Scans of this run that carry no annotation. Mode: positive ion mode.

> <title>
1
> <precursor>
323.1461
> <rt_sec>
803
323.1460 Th / 1000
321.1728 Th / 140
281.0846 Th / 94
255.0618 Th / 241
239.0696 Th / 125
217.0561 Th / 101
211.0694 Th / 104
199.1130 Th / 96
185.0620 Th / 92
169.0581 Th / 89
165.1254 Th / 92
165.0678 Th / 227
161.0629 Th / 123
150.0662 Th / 106
$$$$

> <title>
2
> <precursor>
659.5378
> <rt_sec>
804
659.5389 Th / 1000
657.5104 Th / 35
657.3367 Th / 31
656.6155 Th / 24
656.5665 Th / 29
463.3534 Th / 25
379.1744 Th / 17
351.2180 Th / 20
313.1694 Th / 18
273.1943 Th / 19
248.1629 Th / 17
186.1299 Th / 22
123.0405 Th / 18
81.0315 Th / 20
$$$$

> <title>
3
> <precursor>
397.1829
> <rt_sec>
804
397.1873 Th / 1000
395.3562 Th / 376
395.2411 Th / 460
395.2033 Th / 504
395.1624 Th / 488
365.0602 Th / 192
335.2130 Th / 224
249.1495 Th / 224
205.0804 Th / 264
193.0808 Th / 308
189.1593 Th / 212
179.1035 Th / 260
179.0657 Th / 196
82.0712 Th / 204
$$$$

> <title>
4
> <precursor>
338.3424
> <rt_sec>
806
338.3386 Th / 1000
336.1890 Th / 127
321.3155 Th / 200
303.3068 Th / 119
269.1406 Th / 101
235.0787 Th / 116
209.0747 Th / 162
198.1834 Th / 116
167.1427 Th / 99
137.0550 Th / 106
125.0187 Th / 185
123.0397 Th / 210
95.0849 Th / 137
83.0844 Th / 132
$$$$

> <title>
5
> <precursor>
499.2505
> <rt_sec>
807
499.2539 Th / 1000
497.3248 Th / 259
497.2787 Th / 177
497.2278 Th / 695
497.1652 Th / 167
325.1602 Th / 144
295.1478 Th / 197
239.0983 Th / 239
233.8014 Th / 226
209.0761 Th / 229
197.0766 Th / 338
181.0827 Th / 574
159.1044 Th / 154
121.0666 Th / 200
$$$$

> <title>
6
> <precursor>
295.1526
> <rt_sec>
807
295.1490 Th / 1000
293.1378 Th / 225
293.1149 Th / 78
237.1069 Th / 316
235.1281 Th / 124
233.1163 Th / 76
221.1149 Th / 156
207.1082 Th / 80
205.1599 Th / 82
195.1017 Th / 69
181.0903 Th / 147
179.0678 Th / 518
177.0864 Th / 147
123.0419 Th / 286
$$$$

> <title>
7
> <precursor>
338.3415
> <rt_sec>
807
338.3435 Th / 1000
336.1901 Th / 123
321.3153 Th / 187
291.1557 Th / 123
267.0916 Th / 94
249.1896 Th / 86
168.1485 Th / 86
136.1165 Th / 119
125.0959 Th / 133
123.0399 Th / 129
117.0716 Th / 94
109.0994 Th / 135
107.0858 Th / 119
83.0847 Th / 158
$$$$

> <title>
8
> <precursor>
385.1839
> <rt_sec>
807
385.1823 Th / 1000
383.2682 Th / 177
383.1974 Th / 500
383.1650 Th / 307
356.0871 Th / 137
327.1495 Th / 149
295.1525 Th / 180
255.1282 Th / 289
253.1149 Th / 193
235.1326 Th / 146
197.0831 Th / 220
123.0397 Th / 326
121.0600 Th / 174
99.0049 Th / 140
$$$$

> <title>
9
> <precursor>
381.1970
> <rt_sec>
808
379.2098 Th / 335
379.1782 Th / 243
314.1438 Th / 155
313.1425 Th / 1000
271.0955 Th / 359
257.0799 Th / 271
209.0756 Th / 133
205.0836 Th / 167
179.1055 Th / 169
179.0680 Th / 201
175.0386 Th / 179
147.0421 Th / 126
137.0588 Th / 165
123.0407 Th / 337
$$$$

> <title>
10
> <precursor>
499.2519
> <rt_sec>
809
499.2475 Th / 558
497.2394 Th / 606
444.2339 Th / 226
309.1667 Th / 248
295.1461 Th / 283
291.1224 Th / 274
237.1115 Th / 296
197.0796 Th / 341
195.0956 Th / 217
181.0807 Th / 319
178.0935 Th / 234
164.0856 Th / 221
138.0684 Th / 296
123.0432 Th / 1000
$$$$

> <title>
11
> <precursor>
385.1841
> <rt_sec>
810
385.1851 Th / 1000
383.1998 Th / 542
345.2421 Th / 186
265.1397 Th / 190
260.0965 Th / 170
255.0916 Th / 206
243.0985 Th / 170
193.0808 Th / 202
180.1068 Th / 182
179.1045 Th / 227
137.0575 Th / 433
123.0425 Th / 546
101.0541 Th / 198
100.0776 Th / 166
$$$$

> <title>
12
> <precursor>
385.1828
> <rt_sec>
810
385.1831 Th / 1000
383.2003 Th / 597
383.1752 Th / 473
338.3343 Th / 203
331.0794 Th / 237
255.1212 Th / 270
253.1046 Th / 207
239.0689 Th / 180
237.1109 Th / 223
235.1352 Th / 217
211.0970 Th / 250
197.0818 Th / 277
137.0579 Th / 223
123.0414 Th / 233
$$$$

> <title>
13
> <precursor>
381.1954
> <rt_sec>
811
381.1942 Th / 380
379.1635 Th / 231
323.1466 Th / 82
321.1693 Th / 136
314.1452 Th / 161
313.1422 Th / 1000
291.1609 Th / 131
271.1009 Th / 120
257.0806 Th / 358
233.1139 Th / 95
209.0806 Th / 235
181.0893 Th / 85
179.1045 Th / 86
123.0417 Th / 92
$$$$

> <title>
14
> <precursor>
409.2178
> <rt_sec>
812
409.2173 Th / 1000
407.2690 Th / 144
407.2031 Th / 494
349.1531 Th / 137
323.1513 Th / 141
289.1871 Th / 194
279.1619 Th / 234
261.0716 Th / 172
251.1569 Th / 128
243.1582 Th / 134
235.1274 Th / 128
232.1409 Th / 134
221.1223 Th / 147
123.0396 Th / 191
$$$$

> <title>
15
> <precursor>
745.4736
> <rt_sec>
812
745.4797 Th / 1000
743.6458 Th / 90
743.5754 Th / 103
743.4642 Th / 475
743.3394 Th / 87
742.6328 Th / 100
742.0224 Th / 192
741.5947 Th / 157
467.2538 Th / 83
465.2346 Th / 150
267.1206 Th / 81
181.0829 Th / 146
170.9792 Th / 98
148.9966 Th / 204
$$$$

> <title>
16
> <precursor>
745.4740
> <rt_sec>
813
745.4777 Th / 1000
743.5867 Th / 141
743.4598 Th / 660
743.3870 Th / 171
742.0321 Th / 108
741.5411 Th / 97
443.2597 Th / 100
383.2056 Th / 105
342.1920 Th / 92
254.1077 Th / 99
209.0752 Th / 116
170.9837 Th / 152
164.0802 Th / 92
148.9973 Th / 187
$$$$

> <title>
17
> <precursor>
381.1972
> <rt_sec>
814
379.2350 Th / 103
379.1731 Th / 91
314.1456 Th / 219
313.8941 Th / 120
313.1472 Th / 1000
311.1487 Th / 95
293.1387 Th / 99
271.0947 Th / 148
257.0845 Th / 276
256.1029 Th / 107
239.0885 Th / 155
193.0817 Th / 134
173.1022 Th / 105
149.0608 Th / 89
$$$$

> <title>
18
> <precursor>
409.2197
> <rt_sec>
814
409.2232 Th / 1000
407.2014 Th / 560
407.1410 Th / 182
406.7205 Th / 158
348.2416 Th / 162
347.1924 Th / 228
293.1669 Th / 205
281.1449 Th / 193
239.0913 Th / 251
237.1061 Th / 340
209.0828 Th / 255
181.0766 Th / 394
119.9592 Th / 232
83.0094 Th / 174
$$$$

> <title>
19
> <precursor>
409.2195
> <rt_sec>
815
409.2213 Th / 1000
407.1990 Th / 387
351.1742 Th / 177
295.1514 Th / 131
293.1344 Th / 162
291.1124 Th / 138
235.1243 Th / 145
223.0958 Th / 123
209.0755 Th / 123
209.0592 Th / 126
208.0762 Th / 111
193.0825 Th / 160
181.0845 Th / 191
137.0583 Th / 172
$$$$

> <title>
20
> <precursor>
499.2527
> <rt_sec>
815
499.2596 Th / 729
497.2711 Th / 1000
496.2751 Th / 246
369.1882 Th / 367
349.1417 Th / 286
311.1418 Th / 542
309.1631 Th / 342
226.9452 Th / 307
197.1146 Th / 397
193.1247 Th / 276
179.0667 Th / 387
137.0573 Th / 307
123.0431 Th / 734
95.0093 Th / 266
$$$$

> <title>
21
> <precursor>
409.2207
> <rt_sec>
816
409.2176 Th / 561
407.2428 Th / 475
407.2068 Th / 1000
407.1707 Th / 308
368.9956 Th / 197
351.2156 Th / 258
341.1454 Th / 232
315.1729 Th / 202
296.2009 Th / 212
251.0913 Th / 359
223.0916 Th / 434
221.1144 Th / 252
191.0637 Th / 202
123.0409 Th / 338
$$$$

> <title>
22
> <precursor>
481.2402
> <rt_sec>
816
481.2347 Th / 1000
479.2627 Th / 636
479.1957 Th / 627
478.2892 Th / 518
407.2092 Th / 518
367.2132 Th / 582
307.1560 Th / 482
294.1455 Th / 473
292.1338 Th / 491
223.0963 Th / 646
214.0640 Th / 473
183.0660 Th / 518
123.0422 Th / 646
121.0609 Th / 555
$$$$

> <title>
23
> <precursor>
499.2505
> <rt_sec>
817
497.2666 Th / 1000
496.2552 Th / 416
369.2024 Th / 310
367.1817 Th / 239
311.1490 Th / 239
281.1426 Th / 226
223.0892 Th / 274
193.0804 Th / 252
181.0827 Th / 252
168.9211 Th / 212
163.0733 Th / 230
137.0576 Th / 491
125.0253 Th / 230
123.0418 Th / 699
$$$$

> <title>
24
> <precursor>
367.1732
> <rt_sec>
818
367.1782 Th / 1000
365.1931 Th / 758
365.1508 Th / 771
311.1530 Th / 255
305.1362 Th / 162
237.1127 Th / 479
211.0970 Th / 152
193.0887 Th / 258
191.0656 Th / 215
184.9843 Th / 194
181.0801 Th / 213
179.0651 Th / 162
137.0571 Th / 452
123.0430 Th / 463
$$$$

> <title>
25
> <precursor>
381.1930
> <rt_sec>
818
379.1734 Th / 299
323.1506 Th / 120
313.1455 Th / 1000
267.1172 Th / 122
257.0834 Th / 188
253.1005 Th / 132
237.1101 Th / 234
227.0695 Th / 146
215.0318 Th / 206
186.0686 Th / 134
164.0880 Th / 120
141.0531 Th / 128
123.0439 Th / 140
121.0551 Th / 124
$$$$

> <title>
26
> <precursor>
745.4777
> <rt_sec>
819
745.4732 Th / 1000
743.6097 Th / 114
743.4556 Th / 417
743.3652 Th / 121
742.6073 Th / 83
741.5767 Th / 89
623.5010 Th / 105
597.4762 Th / 86
489.2217 Th / 86
465.2495 Th / 86
301.2132 Th / 185
197.0844 Th / 79
148.9972 Th / 214
123.0403 Th / 123
$$$$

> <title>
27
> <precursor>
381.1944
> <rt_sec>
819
381.1922 Th / 837
379.1833 Th / 241
362.2041 Th / 145
314.1434 Th / 109
313.1448 Th / 1000
307.1521 Th / 179
258.0845 Th / 137
249.1093 Th / 107
235.1325 Th / 145
223.0914 Th / 122
195.0967 Th / 100
193.0832 Th / 184
181.0861 Th / 135
137.0597 Th / 143
$$$$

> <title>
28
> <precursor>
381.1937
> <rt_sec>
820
379.2566 Th / 114
379.2102 Th / 257
379.1669 Th / 190
379.1288 Th / 120
321.1753 Th / 102
314.1539 Th / 186
313.1439 Th / 1000
257.0864 Th / 271
255.1051 Th / 116
251.1252 Th / 229
229.0851 Th / 106
223.0950 Th / 155
137.0594 Th / 125
124.0836 Th / 151
$$$$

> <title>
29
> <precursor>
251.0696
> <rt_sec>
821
249.1557 Th / 403
249.1112 Th / 416
210.0391 Th / 286
207.1317 Th / 416
195.0613 Th / 429
159.9898 Th / 455
149.0210 Th / 468
137.0587 Th / 623
133.9594 Th / 429
123.0403 Th / 1000
98.9150 Th / 416
90.9804 Th / 299
$$$$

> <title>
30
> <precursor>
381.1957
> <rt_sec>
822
381.1922 Th / 866
379.2053 Th / 335
379.1768 Th / 255
314.1451 Th / 305
313.1434 Th / 1000
291.1691 Th / 157
277.1777 Th / 195
271.0964 Th / 218
259.1159 Th / 138
257.0824 Th / 230
209.0771 Th / 205
181.0825 Th / 142
137.0561 Th / 257
123.0421 Th / 268
$$$$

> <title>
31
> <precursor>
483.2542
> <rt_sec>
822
483.2514 Th / 1000
481.3243 Th / 329
481.2462 Th / 789
441.1170 Th / 201
353.1999 Th / 260
295.1438 Th / 190
294.1377 Th / 187
253.1330 Th / 194
251.1623 Th / 180
237.1128 Th / 387
181.1150 Th / 183
181.0855 Th / 194
163.0718 Th / 346
123.0406 Th / 384
$$$$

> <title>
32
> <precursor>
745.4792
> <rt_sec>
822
745.4735 Th / 1000
743.6380 Th / 104
743.5546 Th / 130
743.4554 Th / 807
743.3836 Th / 169
742.5560 Th / 109
623.5256 Th / 107
621.4813 Th / 105
595.4710 Th / 105
255.1240 Th / 112
209.0782 Th / 104
148.9966 Th / 163
113.0620 Th / 120
81.0320 Th / 105
$$$$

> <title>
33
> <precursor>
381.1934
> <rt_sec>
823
381.1885 Th / 950
379.2009 Th / 209
321.1650 Th / 103
314.1502 Th / 331
313.1439 Th / 1000
277.1799 Th / 114
271.0919 Th / 140
257.0900 Th / 104
223.0927 Th / 130
209.0772 Th / 215
193.0798 Th / 93
179.0683 Th / 166
163.0708 Th / 129
123.0407 Th / 203
$$$$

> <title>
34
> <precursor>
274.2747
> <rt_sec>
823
274.2757 Th / 1000
256.2698 Th / 43
239.2182 Th / 57
236.1418 Th / 50
233.0826 Th / 57
217.0417 Th / 41
202.0868 Th / 43
183.1792 Th / 64
176.0678 Th / 64
150.0224 Th / 44
126.9757 Th / 62
114.0646 Th / 75
95.0843 Th / 60
80.9479 Th / 66
$$$$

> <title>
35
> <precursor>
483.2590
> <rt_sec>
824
483.2570 Th / 1000
481.2615 Th / 905
481.2044 Th / 358
297.1400 Th / 293
279.1226 Th / 303
221.1118 Th / 279
195.1026 Th / 403
189.0883 Th / 358
181.0834 Th / 413
181.0518 Th / 293
179.1043 Th / 293
177.0930 Th / 343
123.0453 Th / 313
97.1010 Th / 323
$$$$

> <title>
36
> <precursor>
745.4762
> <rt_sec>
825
745.4752 Th / 1000
743.6049 Th / 137
743.4602 Th / 388
743.3858 Th / 125
742.6260 Th / 108
616.5047 Th / 100
521.3947 Th / 95
489.2406 Th / 123
385.1831 Th / 97
325.2151 Th / 92
271.1127 Th / 105
163.1476 Th / 88
151.0687 Th / 88
149.0001 Th / 298
$$$$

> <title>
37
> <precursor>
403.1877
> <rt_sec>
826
403.1868 Th / 1000
401.2187 Th / 236
401.1604 Th / 219
373.0910 Th / 114
347.1851 Th / 107
335.1269 Th / 303
334.1222 Th / 144
212.1008 Th / 124
211.0921 Th / 137
201.1622 Th / 99
197.0458 Th / 107
187.0724 Th / 99
183.0670 Th / 117
140.0752 Th / 97
$$$$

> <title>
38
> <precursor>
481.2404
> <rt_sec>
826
481.2443 Th / 1000
479.2296 Th / 932
479.1468 Th / 253
343.1593 Th / 240
293.1231 Th / 181
269.0787 Th / 204
252.0768 Th / 226
251.0859 Th / 281
205.0737 Th / 190
163.0694 Th / 317
147.9982 Th / 181
137.0517 Th / 199
124.0832 Th / 204
123.0434 Th / 344
$$$$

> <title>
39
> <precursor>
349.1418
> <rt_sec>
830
349.1433 Th / 1000
347.2624 Th / 64
347.2168 Th / 86
347.1845 Th / 109
347.1511 Th / 80
291.2000 Th / 57
289.1044 Th / 66
237.1054 Th / 63
235.1326 Th / 70
193.0885 Th / 106
165.0845 Th / 64
123.0431 Th / 70
109.0640 Th / 54
83.0097 Th / 63
$$$$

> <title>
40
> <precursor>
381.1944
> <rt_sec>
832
379.2072 Th / 179
379.1704 Th / 339
314.1466 Th / 220
313.1454 Th / 1000
293.1325 Th / 134
271.0946 Th / 195
267.1274 Th / 127
257.0802 Th / 141
223.0936 Th / 210
215.0367 Th / 122
209.0772 Th / 104
203.0364 Th / 156
137.0530 Th / 116
123.0421 Th / 124
$$$$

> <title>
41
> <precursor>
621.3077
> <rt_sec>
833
621.3091 Th / 1000
619.4787 Th / 80
619.3920 Th / 143
619.3228 Th / 149
619.2842 Th / 203
618.3172 Th / 86
561.2707 Th / 133
505.2239 Th / 80
462.2307 Th / 99
461.2313 Th / 120
459.2294 Th / 81
311.1484 Th / 76
307.1480 Th / 101
193.0871 Th / 127
$$$$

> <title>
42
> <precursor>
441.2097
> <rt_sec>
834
441.2082 Th / 833
439.2242 Th / 1000
439.1901 Th / 741
365.1627 Th / 228
331.1958 Th / 272
311.1473 Th / 320
237.1105 Th / 324
235.1401 Th / 298
179.0734 Th / 438
169.0519 Th / 294
163.0703 Th / 329
137.0549 Th / 351
123.0420 Th / 579
121.0627 Th / 224
$$$$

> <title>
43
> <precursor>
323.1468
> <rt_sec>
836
323.1468 Th / 1000
321.2181 Th / 115
321.1674 Th / 269
321.1345 Th / 184
299.0903 Th / 107
297.1053 Th / 172
294.0737 Th / 111
282.0820 Th / 145
281.0795 Th / 410
241.0526 Th / 141
239.0706 Th / 196
235.1363 Th / 149
217.0524 Th / 141
123.0412 Th / 105
$$$$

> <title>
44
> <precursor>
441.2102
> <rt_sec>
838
441.2140 Th / 1000
439.2690 Th / 202
439.2311 Th / 216
439.1946 Th / 330
367.1767 Th / 234
325.1603 Th / 181
311.1478 Th / 312
279.1900 Th / 192
253.1023 Th / 213
251.1263 Th / 262
197.0819 Th / 206
179.0667 Th / 213
137.0527 Th / 284
123.0438 Th / 167
$$$$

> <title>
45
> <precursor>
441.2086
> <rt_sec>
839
441.2081 Th / 1000
439.2285 Th / 491
439.1927 Th / 398
379.2108 Th / 174
367.1754 Th / 270
311.1575 Th / 247
281.0999 Th / 177
251.1236 Th / 174
233.1161 Th / 174
225.0744 Th / 157
197.0782 Th / 416
193.0861 Th / 169
165.0495 Th / 238
123.0426 Th / 363
$$$$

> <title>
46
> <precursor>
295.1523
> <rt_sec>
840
295.1507 Th / 1000
247.9736 Th / 70
238.1172 Th / 67
237.1091 Th / 289
235.0782 Th / 65
205.1667 Th / 70
203.1611 Th / 70
184.8940 Th / 75
181.0897 Th / 123
179.1005 Th / 109
179.0672 Th / 149
177.0920 Th / 91
153.0516 Th / 75
107.9673 Th / 70
$$$$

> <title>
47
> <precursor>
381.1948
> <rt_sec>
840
379.2537 Th / 273
379.2147 Th / 307
379.1419 Th / 128
314.1444 Th / 193
313.1436 Th / 1000
258.0863 Th / 111
257.0815 Th / 477
237.1125 Th / 151
215.1058 Th / 111
193.0843 Th / 149
163.0693 Th / 109
139.1108 Th / 153
125.0204 Th / 139
121.0659 Th / 120
$$$$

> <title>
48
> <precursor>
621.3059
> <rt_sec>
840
621.3091 Th / 1000
619.4537 Th / 135
619.3309 Th / 122
618.5216 Th / 88
618.3172 Th / 158
562.2880 Th / 150
561.2797 Th / 282
538.8520 Th / 82
533.2581 Th / 93
489.2696 Th / 80
461.2338 Th / 113
460.2253 Th / 148
237.1428 Th / 109
153.0921 Th / 83
$$$$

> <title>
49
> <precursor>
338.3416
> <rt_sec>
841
338.3442 Th / 1000
322.3238 Th / 250
321.3186 Th / 105
209.0813 Th / 340
199.1071 Th / 102
149.1314 Th / 108
137.0592 Th / 120
128.1401 Th / 114
121.1042 Th / 135
111.1158 Th / 259
100.1174 Th / 105
95.0853 Th / 114
85.1017 Th / 145
85.0630 Th / 105
$$$$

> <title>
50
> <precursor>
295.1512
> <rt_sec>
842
295.1519 Th / 1000
293.1733 Th / 182
293.1204 Th / 145
283.0331 Th / 125
237.1078 Th / 264
223.0877 Th / 82
218.1511 Th / 69
213.8941 Th / 91
213.0562 Th / 115
196.0969 Th / 71
195.1020 Th / 136
179.1083 Th / 115
123.0434 Th / 130
90.9766 Th / 67
$$$$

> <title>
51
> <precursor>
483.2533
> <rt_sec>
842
481.2423 Th / 1000
481.1992 Th / 378
353.1906 Th / 288
351.1730 Th / 270
351.1528 Th / 210
293.1393 Th / 262
251.1250 Th / 521
237.1038 Th / 412
225.0667 Th / 277
223.0923 Th / 266
181.0881 Th / 259
179.0657 Th / 367
153.0501 Th / 180
123.0410 Th / 363
$$$$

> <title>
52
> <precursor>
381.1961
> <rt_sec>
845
379.2512 Th / 348
379.1981 Th / 483
352.6751 Th / 314
313.1491 Th / 1000
271.0963 Th / 217
265.1764 Th / 208
256.1515 Th / 222
254.1196 Th / 222
209.0763 Th / 299
183.0673 Th / 280
173.0947 Th / 237
144.0532 Th / 213
123.0396 Th / 430
111.0044 Th / 227
$$$$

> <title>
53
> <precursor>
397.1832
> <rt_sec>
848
397.1883 Th / 737
395.2000 Th / 1000
395.1652 Th / 720
335.1783 Th / 336
297.1662 Th / 190
223.0927 Th / 332
209.0775 Th / 431
209.0510 Th / 284
197.0747 Th / 224
193.0829 Th / 254
181.0771 Th / 220
123.0403 Th / 237
122.0707 Th / 194
107.0909 Th / 228
$$$$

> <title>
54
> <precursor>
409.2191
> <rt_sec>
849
409.2165 Th / 1000
407.2123 Th / 287
363.1760 Th / 172
351.1107 Th / 160
347.1908 Th / 172
279.1154 Th / 148
267.1131 Th / 139
251.1328 Th / 249
237.1104 Th / 169
219.1398 Th / 151
179.1062 Th / 240
179.0674 Th / 183
144.9914 Th / 136
97.0633 Th / 154
$$$$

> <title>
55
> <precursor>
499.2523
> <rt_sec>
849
499.2589 Th / 1000
497.2357 Th / 902
387.0936 Th / 173
311.1498 Th / 235
251.1234 Th / 177
239.1130 Th / 177
237.1135 Th / 281
211.1401 Th / 155
209.0789 Th / 188
195.0967 Th / 375
179.0699 Th / 213
177.0903 Th / 199
123.0421 Th / 365
116.0689 Th / 155
$$$$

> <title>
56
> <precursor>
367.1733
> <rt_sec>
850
367.1748 Th / 1000
365.1543 Th / 360
365.1292 Th / 365
277.1482 Th / 355
251.1260 Th / 299
237.1076 Th / 570
196.0698 Th / 308
193.0829 Th / 435
181.0814 Th / 318
179.0704 Th / 360
165.0468 Th / 308
137.0578 Th / 785
123.0426 Th / 649
121.0678 Th / 290
$$$$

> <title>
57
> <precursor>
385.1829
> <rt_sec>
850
385.1856 Th / 1000
383.1800 Th / 407
309.1311 Th / 128
297.0864 Th / 108
256.1270 Th / 142
255.1169 Th / 277
237.1083 Th / 186
193.0886 Th / 246
182.0886 Th / 111
181.0844 Th / 133
139.0393 Th / 234
137.0543 Th / 378
125.0221 Th / 116
123.0418 Th / 130
$$$$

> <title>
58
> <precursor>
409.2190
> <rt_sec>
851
409.2206 Th / 1000
407.2003 Th / 744
349.1595 Th / 149
337.2015 Th / 155
279.1549 Th / 193
237.1099 Th / 345
195.1044 Th / 158
193.0828 Th / 351
179.1058 Th / 212
165.0966 Th / 168
163.0727 Th / 190
147.0346 Th / 152
123.0468 Th / 155
90.9765 Th / 152
$$$$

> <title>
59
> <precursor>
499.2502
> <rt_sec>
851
499.2492 Th / 652
497.2659 Th / 542
497.2346 Th / 736
311.1500 Th / 279
300.7986 Th / 224
289.0454 Th / 229
251.1331 Th / 274
239.1344 Th / 249
237.1142 Th / 463
235.1262 Th / 293
221.1235 Th / 224
181.0789 Th / 343
137.0533 Th / 368
123.0428 Th / 1000
$$$$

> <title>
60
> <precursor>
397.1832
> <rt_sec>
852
397.1870 Th / 722
395.2071 Th / 1000
395.1651 Th / 443
341.1660 Th / 219
309.1257 Th / 178
307.1620 Th / 379
251.0854 Th / 260
237.1150 Th / 210
233.1129 Th / 178
181.0492 Th / 356
151.0702 Th / 178
125.0207 Th / 333
121.0615 Th / 265
120.0588 Th / 215
$$$$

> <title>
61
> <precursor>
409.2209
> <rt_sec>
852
407.2474 Th / 669
407.2155 Th / 1000
407.1436 Th / 713
349.1653 Th / 669
347.1843 Th / 412
307.1841 Th / 426
251.1258 Th / 368
237.1152 Th / 368
236.8458 Th / 360
223.0862 Th / 419
221.1142 Th / 375
193.0843 Th / 470
179.0735 Th / 434
123.0349 Th / 750
$$$$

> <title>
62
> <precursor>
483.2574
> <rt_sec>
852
481.2484 Th / 1000
423.9691 Th / 230
353.1923 Th / 454
351.1887 Th / 250
295.1474 Th / 255
293.1359 Th / 332
282.2893 Th / 281
228.2300 Th / 260
223.1288 Th / 276
219.1025 Th / 311
209.0717 Th / 301
195.0955 Th / 276
123.0413 Th / 612
117.9567 Th / 230
$$$$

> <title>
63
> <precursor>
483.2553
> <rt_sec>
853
483.2494 Th / 394
481.2396 Th / 1000
441.1175 Th / 176
335.1644 Th / 188
311.1679 Th / 182
311.1404 Th / 151
309.1295 Th / 139
267.1235 Th / 142
251.1619 Th / 194
235.1276 Th / 255
208.0275 Th / 142
193.0830 Th / 209
124.0430 Th / 155
123.0397 Th / 264
$$$$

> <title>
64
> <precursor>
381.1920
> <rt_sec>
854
381.1932 Th / 785
379.2084 Th / 213
379.1695 Th / 486
379.1404 Th / 232
323.1345 Th / 132
313.1424 Th / 1000
265.1132 Th / 179
257.0784 Th / 163
235.1012 Th / 136
209.0805 Th / 273
193.0857 Th / 170
191.0787 Th / 132
177.0866 Th / 175
123.0398 Th / 165
$$$$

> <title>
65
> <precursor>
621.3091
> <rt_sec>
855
621.3085 Th / 1000
619.4588 Th / 289
619.4163 Th / 126
618.3022 Th / 129
595.2797 Th / 129
520.2775 Th / 121
461.2437 Th / 219
459.2216 Th / 121
445.2121 Th / 169
433.2420 Th / 132
349.1736 Th / 163
186.1207 Th / 129
181.0444 Th / 135
123.0406 Th / 121
$$$$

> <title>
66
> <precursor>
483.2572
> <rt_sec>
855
483.2601 Th / 368
481.2780 Th / 319
481.2392 Th / 1000
481.1192 Th / 113
407.2054 Th / 166
351.1797 Th / 117
335.1913 Th / 115
309.1647 Th / 117
295.1578 Th / 124
293.1421 Th / 155
235.1258 Th / 231
197.0771 Th / 202
193.0839 Th / 266
123.0418 Th / 277
$$$$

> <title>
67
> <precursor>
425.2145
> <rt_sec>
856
425.2168 Th / 1000
423.2331 Th / 504
423.2034 Th / 577
267.1223 Th / 219
251.1195 Th / 312
237.1098 Th / 211
223.0968 Th / 184
195.0976 Th / 201
181.0836 Th / 439
179.0656 Th / 342
177.0861 Th / 195
137.0924 Th / 144
123.0464 Th / 165
121.0989 Th / 176
$$$$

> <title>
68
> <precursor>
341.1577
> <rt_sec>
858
341.1606 Th / 1000
339.3429 Th / 153
339.1731 Th / 207
339.1333 Th / 141
235.1289 Th / 123
235.1000 Th / 144
225.0694 Th / 126
216.0720 Th / 126
206.0859 Th / 120
197.0764 Th / 126
183.0682 Th / 153
138.0645 Th / 237
121.0632 Th / 180
101.0660 Th / 138
$$$$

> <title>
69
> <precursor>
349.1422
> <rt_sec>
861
349.1422 Th / 1000
347.2172 Th / 32
347.1831 Th / 58
347.1663 Th / 49
347.1355 Th / 55
291.2272 Th / 28
283.1281 Th / 29
240.9064 Th / 35
237.1131 Th / 34
221.1087 Th / 43
217.0307 Th / 27
184.8846 Th / 24
179.1412 Th / 34
123.0446 Th / 30
$$$$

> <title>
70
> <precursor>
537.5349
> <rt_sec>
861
537.5425 Th / 569
535.2599 Th / 209
489.8042 Th / 469
426.8083 Th / 162
381.7976 Th / 205
318.7932 Th / 286
284.2919 Th / 145
283.2794 Th / 424
282.2788 Th / 1000
281.2944 Th / 337
281.0838 Th / 301
274.8017 Th / 181
237.1055 Th / 194
123.0388 Th / 139
$$$$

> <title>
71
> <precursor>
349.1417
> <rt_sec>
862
349.1439 Th / 1000
347.2515 Th / 30
347.1777 Th / 100
347.1454 Th / 26
347.0974 Th / 25
330.2170 Th / 30
293.1381 Th / 32
293.0989 Th / 32
291.1555 Th / 52
290.1841 Th / 27
235.0905 Th / 25
219.1449 Th / 27
203.0307 Th / 31
123.0502 Th / 38
$$$$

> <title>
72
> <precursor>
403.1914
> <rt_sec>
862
403.1929 Th / 1000
401.2899 Th / 486
401.2553 Th / 257
401.2144 Th / 210
401.1802 Th / 210
401.0795 Th / 182
369.1867 Th / 192
335.1239 Th / 425
334.1168 Th / 598
333.1505 Th / 201
283.2585 Th / 224
205.1205 Th / 210
193.0850 Th / 220
155.0675 Th / 262
$$$$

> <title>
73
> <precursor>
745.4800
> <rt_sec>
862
745.4804 Th / 1000
743.4579 Th / 250
742.0225 Th / 218
467.2539 Th / 218
443.2611 Th / 218
425.2542 Th / 169
312.9056 Th / 169
311.1436 Th / 211
271.1157 Th / 208
255.1294 Th / 268
181.0855 Th / 229
167.0683 Th / 180
148.9954 Th / 246
123.0454 Th / 190
$$$$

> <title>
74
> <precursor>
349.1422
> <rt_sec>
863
349.1428 Th / 1000
347.2605 Th / 40
347.2253 Th / 51
347.1872 Th / 35
347.1437 Th / 24
306.0715 Th / 20
279.1324 Th / 26
245.1250 Th / 21
237.1009 Th / 28
231.1368 Th / 24
219.0638 Th / 39
182.0875 Th / 25
169.0508 Th / 22
83.0835 Th / 20
$$$$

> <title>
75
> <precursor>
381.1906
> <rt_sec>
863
381.1859 Th / 884
379.2281 Th / 328
379.1752 Th / 450
323.1672 Th / 158
313.1439 Th / 1000
271.0988 Th / 134
265.1066 Th / 213
263.1769 Th / 155
251.0966 Th / 143
215.0359 Th / 134
163.1008 Th / 128
163.0760 Th / 161
137.0583 Th / 356
124.9370 Th / 137
$$$$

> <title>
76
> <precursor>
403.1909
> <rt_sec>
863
403.1952 Th / 818
401.2239 Th / 297
401.1832 Th / 718
335.1237 Th / 1000
334.1186 Th / 737
331.1564 Th / 215
297.9820 Th / 187
247.0941 Th / 187
236.1420 Th / 215
211.1329 Th / 206
197.0797 Th / 311
153.0544 Th / 220
115.0667 Th / 196
99.0466 Th / 196
$$$$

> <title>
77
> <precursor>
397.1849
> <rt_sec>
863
397.1897 Th / 1000
395.2408 Th / 315
395.1977 Th / 492
395.1672 Th / 214
395.1159 Th / 235
327.1368 Th / 265
323.1182 Th / 193
307.1459 Th / 202
270.9523 Th / 177
209.0795 Th / 302
179.0623 Th / 185
165.0838 Th / 202
123.0443 Th / 206
121.0626 Th / 281
$$$$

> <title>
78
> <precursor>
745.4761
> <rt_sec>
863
745.4750 Th / 1000
743.4609 Th / 292
743.3618 Th / 109
670.5692 Th / 61
601.5383 Th / 62
468.2506 Th / 83
467.2710 Th / 56
461.2598 Th / 65
426.2234 Th / 56
369.1936 Th / 66
323.1501 Th / 56
253.1419 Th / 55
181.0918 Th / 57
170.9809 Th / 87
$$$$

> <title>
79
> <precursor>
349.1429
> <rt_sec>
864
349.1454 Th / 1000
347.1821 Th / 105
347.1417 Th / 83
321.2140 Th / 24
309.0956 Th / 20
305.1523 Th / 21
291.1870 Th / 27
249.1424 Th / 20
244.8477 Th / 18
233.0785 Th / 22
223.0947 Th / 48
216.0710 Th / 19
194.0898 Th / 21
193.0471 Th / 22
$$$$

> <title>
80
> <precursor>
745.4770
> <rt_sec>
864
745.4785 Th / 1000
743.6112 Th / 174
743.4716 Th / 143
743.3762 Th / 107
726.1716 Th / 128
601.5417 Th / 128
467.2621 Th / 217
465.2380 Th / 165
443.2542 Th / 161
421.1959 Th / 102
301.2071 Th / 180
295.1492 Th / 146
197.0787 Th / 128
170.9750 Th / 167
$$$$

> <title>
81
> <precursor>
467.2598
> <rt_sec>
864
465.3148 Th / 413
465.2429 Th / 1000
464.2993 Th / 202
405.3035 Th / 190
331.0801 Th / 171
310.1606 Th / 175
237.1075 Th / 242
234.1561 Th / 175
225.0774 Th / 210
213.1427 Th / 202
210.0849 Th / 175
209.0783 Th / 302
193.0914 Th / 250
137.0561 Th / 194
$$$$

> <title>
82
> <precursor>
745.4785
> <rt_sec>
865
745.4756 Th / 1000
743.6249 Th / 117
743.5742 Th / 70
743.4852 Th / 129
743.3868 Th / 167
609.3318 Th / 86
477.3568 Th / 76
467.2598 Th / 70
299.1963 Th / 62
264.2721 Th / 66
226.9475 Th / 83
170.9794 Th / 82
150.1025 Th / 62
123.0404 Th / 74
$$$$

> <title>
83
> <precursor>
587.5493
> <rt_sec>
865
587.5516 Th / 1000
585.4441 Th / 73
585.3554 Th / 94
585.2936 Th / 132
433.1074 Th / 63
367.1837 Th / 66
326.1513 Th / 66
321.1271 Th / 71
267.1649 Th / 91
255.1361 Th / 83
253.1034 Th / 117
209.0772 Th / 73
197.0775 Th / 81
165.0500 Th / 76
$$$$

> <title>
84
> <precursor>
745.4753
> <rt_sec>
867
745.4769 Th / 1000
743.6352 Th / 121
743.4424 Th / 183
743.3690 Th / 245
742.6904 Th / 113
489.2410 Th / 138
467.2625 Th / 106
327.1723 Th / 81
309.1817 Th / 87
255.1199 Th / 81
211.0113 Th / 134
151.1089 Th / 121
138.1000 Th / 79
137.0582 Th / 87
$$$$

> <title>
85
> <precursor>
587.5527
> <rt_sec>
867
587.5544 Th / 1000
585.5334 Th / 224
585.4522 Th / 199
585.4036 Th / 156
585.2855 Th / 227
553.3755 Th / 131
505.3721 Th / 156
383.2120 Th / 134
305.1435 Th / 140
275.2345 Th / 131
251.1271 Th / 134
239.1282 Th / 153
123.0429 Th / 131
101.0708 Th / 206
$$$$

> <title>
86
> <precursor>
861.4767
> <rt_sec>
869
861.4781 Th / 1000
859.4347 Th / 32
857.6832 Th / 21
639.4950 Th / 27
605.2360 Th / 133
584.2551 Th / 50
583.2523 Th / 137
481.3090 Th / 30
329.0301 Th / 139
323.1964 Th / 33
289.0029 Th / 30
286.9827 Th / 39
283.1223 Th / 26
270.9866 Th / 67
$$$$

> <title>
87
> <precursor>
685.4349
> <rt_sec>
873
685.4340 Th / 1000
682.9883 Th / 360
682.5277 Th / 229
681.4306 Th / 220
559.4678 Th / 238
410.9799 Th / 262
345.1536 Th / 201
305.2991 Th / 210
226.9503 Th / 444
216.9204 Th / 323
195.0983 Th / 210
166.0860 Th / 336
135.0034 Th / 196
123.0388 Th / 285
$$$$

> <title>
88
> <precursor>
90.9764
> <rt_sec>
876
88.0047 Th / 1000
78.9988 Th / 172
$$$$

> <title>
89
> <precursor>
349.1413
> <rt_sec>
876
349.1461 Th / 1000
330.1296 Th / 58
305.8415 Th / 51
268.0660 Th / 98
265.8885 Th / 53
238.9023 Th / 117
226.1264 Th / 70
214.9854 Th / 65
213.0515 Th / 67
202.8702 Th / 57
167.0764 Th / 48
159.1162 Th / 60
123.0785 Th / 51
90.9787 Th / 76
$$$$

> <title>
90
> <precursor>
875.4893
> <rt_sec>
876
875.4936 Th / 1000
873.4268 Th / 402
635.2088 Th / 152
631.2339 Th / 88
617.1959 Th / 88
613.2166 Th / 106
605.2395 Th / 162
598.2720 Th / 81
374.9876 Th / 219
329.0285 Th / 94
313.2713 Th / 101
300.9512 Th / 81
270.9849 Th / 103
226.9551 Th / 144
$$$$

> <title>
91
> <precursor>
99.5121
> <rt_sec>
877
98.0075 Th / 328
97.0096 Th / 1000
93.0046 Th / 35
91.0057 Th / 46
89.0007 Th / 166
88.0041 Th / 664
84.9935 Th / 60
84.9431 Th / 39
83.9970 Th / 95
78.9983 Th / 433
$$$$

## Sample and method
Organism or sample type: Citrus sinensis
Instrument: maXis 4G
Preparation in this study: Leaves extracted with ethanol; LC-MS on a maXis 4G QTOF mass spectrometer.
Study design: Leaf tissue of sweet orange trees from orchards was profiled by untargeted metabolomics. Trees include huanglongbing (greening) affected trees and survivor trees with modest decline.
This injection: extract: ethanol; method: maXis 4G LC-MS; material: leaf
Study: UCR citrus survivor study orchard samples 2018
